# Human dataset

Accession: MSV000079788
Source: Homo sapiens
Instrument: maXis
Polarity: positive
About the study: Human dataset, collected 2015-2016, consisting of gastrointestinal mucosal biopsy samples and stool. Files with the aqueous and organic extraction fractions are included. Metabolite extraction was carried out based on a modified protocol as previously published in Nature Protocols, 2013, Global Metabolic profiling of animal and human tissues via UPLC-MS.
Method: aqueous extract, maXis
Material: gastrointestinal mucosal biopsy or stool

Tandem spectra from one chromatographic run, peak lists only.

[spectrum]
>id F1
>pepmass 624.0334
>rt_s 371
peak_mz,Abundance
393.9703,31
475.9929,31
477.9880,46
540.0050,135
558.0156,44
622.0295,999

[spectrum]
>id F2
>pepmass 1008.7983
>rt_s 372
peak_mz,Abundance
120.0803,999
129.1020,632
130.0510,488
136.0746,479
147.0762,899
155.0797,449
212.1012,545
260.1609,559
340.1597,504
342.1300,716

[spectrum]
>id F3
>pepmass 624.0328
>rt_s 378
peak_mz,Abundance
477.9883,48
540.0053,116
558.0159,38
622.0298,999

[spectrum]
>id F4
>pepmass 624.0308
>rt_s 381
peak_mz,Abundance
393.9709,33
477.9882,49
540.0052,122
558.0142,38
622.0293,999

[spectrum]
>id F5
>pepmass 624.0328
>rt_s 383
peak_mz,Abundance
393.9700,36
455.9866,30
475.9917,37
477.9876,54
540.0054,134
558.0151,47
622.0294,999

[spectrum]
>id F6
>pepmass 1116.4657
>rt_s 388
peak_mz,Abundance
120.0809,627
129.1028,999
130.1055,166
213.0851,199
230.1515,246
298.1751,165
475.2885,179
574.3182,187
702.4541,207
815.5287,191

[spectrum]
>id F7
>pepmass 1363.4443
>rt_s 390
peak_mz,Abundance
120.0806,929
129.1018,999
136.0762,833
189.1228,797
284.1233,879
684.8607,357
685.1146,387
730.8939,391
731.1371,374
973.8417,378

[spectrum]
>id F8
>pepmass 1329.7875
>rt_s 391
peak_mz,Abundance
110.0718,396
120.0807,999
129.1021,474
136.0753,757
189.1228,389
191.1187,262
226.1550,262
284.1245,610
656.5892,264
974.1843,294

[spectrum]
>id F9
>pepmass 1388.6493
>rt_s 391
peak_mz,Abundance
110.0708,439
120.0807,999
129.1024,988
136.0759,837
189.1230,585
249.1588,331
284.1234,852
684.8576,460
730.8982,276
912.4800,287

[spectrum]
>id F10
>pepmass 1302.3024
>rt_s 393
peak_mz,Abundance
120.0800,999
129.1024,714
136.0751,686
141.1026,258
143.1169,285
189.1215,490
226.1546,268
242.1492,392
266.1573,269
284.1235,842

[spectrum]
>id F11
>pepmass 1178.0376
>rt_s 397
peak_mz,Abundance
110.0686,253
120.0792,999
129.1007,720
136.0734,430
284.1197,277
656.8366,226
716.4341,244
996.5681,239
997.0752,224
1047.5840,240

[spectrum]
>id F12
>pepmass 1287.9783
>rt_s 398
peak_mz,Abundance
120.0790,999
129.1006,463
132.1017,233
136.0738,552
173.1252,214
189.1212,250
191.1144,227
284.1207,395
654.8165,200
656.8311,209

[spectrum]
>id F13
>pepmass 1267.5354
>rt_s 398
peak_mz,Abundance
110.0719,241
120.0799,999
129.1001,636
136.0735,774
189.1207,292
191.1142,261
284.1205,459
649.3385,237
685.1034,309
730.9048,248

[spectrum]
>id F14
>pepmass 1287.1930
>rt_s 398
peak_mz,Abundance
110.0694,415
120.0802,999
129.1007,982
136.0734,560
173.1259,312
189.1198,317
219.1098,320
284.1190,336
656.3345,306
731.1460,282

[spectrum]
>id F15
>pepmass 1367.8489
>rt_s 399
peak_mz,Abundance
110.0711,283
120.0793,999
129.1005,775
136.0741,823
189.1217,500
226.1130,306
226.1541,319
284.1201,629
684.6030,308
974.5214,266

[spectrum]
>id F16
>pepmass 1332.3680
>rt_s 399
peak_mz,Abundance
120.0801,999
129.1014,836
132.0997,272
136.0739,562
143.1160,397
189.1212,537
226.1146,297
284.1230,477
912.8071,257
974.1711,405

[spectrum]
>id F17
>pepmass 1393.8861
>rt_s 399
peak_mz,Abundance
120.0788,999
129.0641,308
129.1001,608
136.0757,831
183.1479,335
189.1209,451
219.1111,313
266.1597,343
284.1188,859
731.1288,354

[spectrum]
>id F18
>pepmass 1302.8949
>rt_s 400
peak_mz,Abundance
110.0703,417
120.0791,893
129.1005,765
136.0746,555
169.0962,430
189.1207,599
226.1150,398
284.1183,999
684.8528,357
912.7976,460

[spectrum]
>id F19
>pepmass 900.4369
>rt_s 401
peak_mz,Abundance
110.0736,462
120.0829,407
129.1044,999
130.0675,412
136.0786,436
159.0935,447
183.1528,237
213.0903,217
812.7744,223
813.1156,280

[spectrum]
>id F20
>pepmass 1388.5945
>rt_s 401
peak_mz,Abundance
120.0836,999
129.1042,561
136.0779,543
189.1258,657
191.1189,384
284.1290,861
684.8708,490
685.1268,489
730.9058,415
817.9406,369

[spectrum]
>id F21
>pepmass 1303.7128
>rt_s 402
peak_mz,Abundance
110.0737,328
120.0826,999
129.1053,993
136.0773,847
189.1256,484
226.1215,283
226.1585,292
284.1281,562
632.0815,271
684.6262,299

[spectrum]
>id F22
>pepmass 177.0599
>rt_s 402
peak_mz,Abundance
61.0165,52
92.0724,59
93.0344,48
94.0378,57
121.0318,264
122.0328,128
149.0286,999
150.0305,176
150.0545,71
150.8259,58

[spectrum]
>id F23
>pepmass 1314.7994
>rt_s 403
peak_mz,Abundance
103.0573,385
110.0752,434
120.0840,847
129.1059,999
136.0796,977
189.1272,360
226.1236,452
266.1687,332
284.1320,716
684.8845,375

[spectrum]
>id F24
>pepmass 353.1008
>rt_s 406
peak_mz,Abundance
130.0034,187
149.0172,406
167.9904,180
176.9952,207
185.9989,403
189.0154,126
195.0046,999
204.0097,313
223.0318,111
251.0146,169

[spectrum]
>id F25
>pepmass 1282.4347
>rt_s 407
peak_mz,Abundance
110.0714,329
120.0794,999
129.1007,990
136.0734,658
189.1226,511
191.1154,312
201.1204,348
226.1155,290
284.1199,622
684.8551,330

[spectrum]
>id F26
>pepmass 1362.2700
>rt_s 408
peak_mz,Abundance
120.0794,999
129.1007,550
136.0732,603
185.1623,309
189.1208,442
242.1447,301
284.1224,391
302.2050,303
684.8519,352
731.3846,289

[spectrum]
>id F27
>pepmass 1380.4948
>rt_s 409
peak_mz,Abundance
110.0719,447
120.0831,999
129.1043,768
136.0759,933
141.1012,334
189.1232,601
219.1158,351
240.0990,398
284.1246,542
974.5373,330

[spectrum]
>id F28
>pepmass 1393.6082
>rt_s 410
peak_mz,Abundance
120.0819,999
129.1037,647
132.1035,249
136.0763,612
189.1243,334
284.1261,570
685.1185,265
713.1359,285
817.9395,257
912.8232,243

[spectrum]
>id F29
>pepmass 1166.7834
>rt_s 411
peak_mz,Abundance
120.0805,854
129.1015,777
136.0749,999
143.1169,318
189.1230,271
266.1592,332
284.1218,468
656.8487,273
657.0860,279
684.8475,318

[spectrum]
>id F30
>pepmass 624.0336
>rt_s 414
peak_mz,Abundance
393.9703,32
477.9887,51
540.0054,123
558.0164,43
622.0300,999

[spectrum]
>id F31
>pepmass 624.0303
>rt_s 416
peak_mz,Abundance
393.9681,34
477.9870,51
540.0043,116
558.0147,40
622.0283,999

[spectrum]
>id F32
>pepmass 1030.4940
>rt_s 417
peak_mz,Abundance
120.0791,744
129.1003,766
136.0756,415
159.0903,999
244.0926,371
245.0941,472
261.1584,444
344.1625,452
347.2285,544
475.2823,457

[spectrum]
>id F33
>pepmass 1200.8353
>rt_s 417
peak_mz,Abundance
120.0803,397
129.1016,181
229.0811,342
244.0911,999
246.1061,301
319.1976,157
357.1376,447
357.1729,291
470.2190,328
571.2664,209

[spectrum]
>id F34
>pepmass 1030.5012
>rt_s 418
peak_mz,Abundance
104.0529,260
120.0810,999
129.1001,294
138.0547,235
159.0902,635
173.1276,274
200.1009,297
233.1616,235
245.0904,247
344.1683,233

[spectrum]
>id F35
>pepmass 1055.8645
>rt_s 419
peak_mz,Abundance
120.0799,843
129.1006,999
197.1254,398
229.0813,552
231.0971,390
244.0909,872
246.1075,484
357.1400,804
357.1724,486
470.2175,388

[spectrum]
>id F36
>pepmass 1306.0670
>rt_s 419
peak_mz,Abundance
120.0799,754
129.1003,674
136.0743,999
157.0952,488
189.1228,431
191.1172,427
200.1039,469
284.1224,690
656.8412,469
685.1012,410

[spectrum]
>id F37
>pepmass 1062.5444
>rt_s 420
peak_mz,Abundance
120.0806,566
129.1027,999
136.0760,437
155.0819,265
157.1322,242
159.0915,573
185.1277,238
213.0865,378
275.1704,276
284.1243,256

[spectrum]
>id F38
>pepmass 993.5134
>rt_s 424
peak_mz,Abundance
120.0819,602
129.1019,902
136.0742,999
157.1327,369
159.0908,485
185.0564,340
186.1251,363
203.1000,336
244.0929,353
288.1198,418

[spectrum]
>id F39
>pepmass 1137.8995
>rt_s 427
peak_mz,Abundance
110.0695,600
120.0801,678
129.1029,999
130.0663,786
136.0753,705
159.0913,972
187.0684,543
217.0823,656
227.0997,663
228.1357,480

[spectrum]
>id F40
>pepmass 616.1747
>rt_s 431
peak_mz,Abundance
226.1494,30
498.1409,41
539.9985,26
543.1469,35
556.1693,29
557.1608,302
558.1658,153
559.1683,44
614.1770,71
616.1747,999

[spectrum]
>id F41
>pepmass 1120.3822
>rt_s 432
peak_mz,Abundance
102.0556,454
110.0713,622
120.0803,999
129.1022,927
136.0764,438
159.0911,797
186.0810,502
229.0835,638
244.0914,417
327.1608,438

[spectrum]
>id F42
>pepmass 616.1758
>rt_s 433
peak_mz,Abundance
498.1471,31
499.1530,14
543.1503,15
555.1671,42
556.1652,24
557.1625,453
558.1638,177
559.1707,25
614.1788,67
616.1762,999

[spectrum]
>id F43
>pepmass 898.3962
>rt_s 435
peak_mz,Abundance
110.0720,232
120.0804,888
129.1015,589
130.0638,355
136.0754,718
159.0912,617
201.1225,194
226.1176,322
616.1740,999
617.1788,219

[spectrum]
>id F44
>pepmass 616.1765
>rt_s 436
peak_mz,Abundance
498.1492,29
555.1643,21
557.1628,431
558.1652,142
559.1664,32
614.1795,62
616.1766,999

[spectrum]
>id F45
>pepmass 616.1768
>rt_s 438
peak_mz,Abundance
498.1493,36
555.1664,35
557.1631,409
558.1658,151
559.1682,28
614.1805,57
616.1766,999

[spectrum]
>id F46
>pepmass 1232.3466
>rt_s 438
peak_mz,Abundance
120.0808,140
136.0762,95
498.1491,103
571.1768,322
572.1764,187
613.1738,95
615.1674,999
616.1709,959
617.1779,284
1232.3442,436

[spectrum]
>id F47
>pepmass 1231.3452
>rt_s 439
peak_mz,Abundance
120.0814,112
129.1016,140
498.1521,77
571.1758,248
572.1780,109
597.1564,68
615.1683,999
616.1716,548
617.1778,234
1231.3490,280

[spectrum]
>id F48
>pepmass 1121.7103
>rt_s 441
peak_mz,Abundance
120.0810,587
129.1016,516
136.0758,762
183.1496,638
204.1337,642
314.1172,529
315.1276,560
326.1712,999
794.4030,738
907.4875,546

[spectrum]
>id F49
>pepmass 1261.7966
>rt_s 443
peak_mz,Abundance
204.1340,624
314.1165,398
315.1285,422
326.1704,999
454.2271,634
631.3386,484
741.3218,447
794.4022,627
907.4871,559
1020.5701,474

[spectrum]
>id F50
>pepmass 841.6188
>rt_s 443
peak_mz,Abundance
120.0803,999
129.1030,699
136.0761,952
183.1489,280
244.0906,323
284.1945,321
315.1292,404
326.1699,370
454.2282,269
794.4060,370

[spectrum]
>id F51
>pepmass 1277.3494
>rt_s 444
peak_mz,Abundance
120.0804,432
129.1016,415
136.0776,359
204.1345,343
571.1774,312
615.1677,999
616.1735,935
617.1782,415
1231.3530,460
1232.3497,342

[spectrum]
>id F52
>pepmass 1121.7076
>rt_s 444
peak_mz,Abundance
120.0808,617
136.0759,766
183.1489,467
244.0923,457
314.1159,459
315.1290,597
326.1705,999
454.2295,508
794.4015,712
907.4862,606

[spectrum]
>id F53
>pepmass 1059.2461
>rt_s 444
peak_mz,Abundance
129.1023,775
200.1037,999
200.1366,424
240.1320,312
358.1739,322
651.9973,455
652.3337,373
675.6753,455
676.0143,326
977.9892,367

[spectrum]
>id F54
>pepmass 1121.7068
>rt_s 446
peak_mz,Abundance
120.0815,526
129.1023,519
136.0757,603
204.1338,592
314.1163,519
315.1286,509
326.1700,999
454.2298,420
794.4024,658
907.4875,521

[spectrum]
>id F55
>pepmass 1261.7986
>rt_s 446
peak_mz,Abundance
204.1337,601
314.1150,605
315.1285,393
326.1696,999
454.2283,617
631.3417,445
741.3222,488
794.4018,796
907.4871,416
1020.5700,433

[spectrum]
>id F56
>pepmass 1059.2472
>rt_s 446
peak_mz,Abundance
129.1023,999
136.0759,376
169.0969,368
200.1024,830
271.1395,498
399.1965,371
651.9978,546
676.0123,458
676.3498,466
708.7023,490

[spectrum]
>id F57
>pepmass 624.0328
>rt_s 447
peak_mz,Abundance
393.9708,30
477.9886,40
540.0054,108
558.0145,39
622.0298,999

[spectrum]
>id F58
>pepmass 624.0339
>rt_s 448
peak_mz,Abundance
477.9881,46
540.0051,116
558.0151,41
622.0297,999

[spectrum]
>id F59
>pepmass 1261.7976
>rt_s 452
peak_mz,Abundance
120.0812,422
129.1024,552
183.1499,450
204.1344,571
314.1154,596
326.1713,999
454.2292,523
741.3233,633
794.4023,610
1020.5654,496

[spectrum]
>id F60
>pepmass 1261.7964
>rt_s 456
peak_mz,Abundance
120.0804,691
129.1019,637
136.0741,504
204.1352,788
314.1158,999
326.1696,940
454.2314,531
631.3391,544
907.4862,552
1021.5685,492
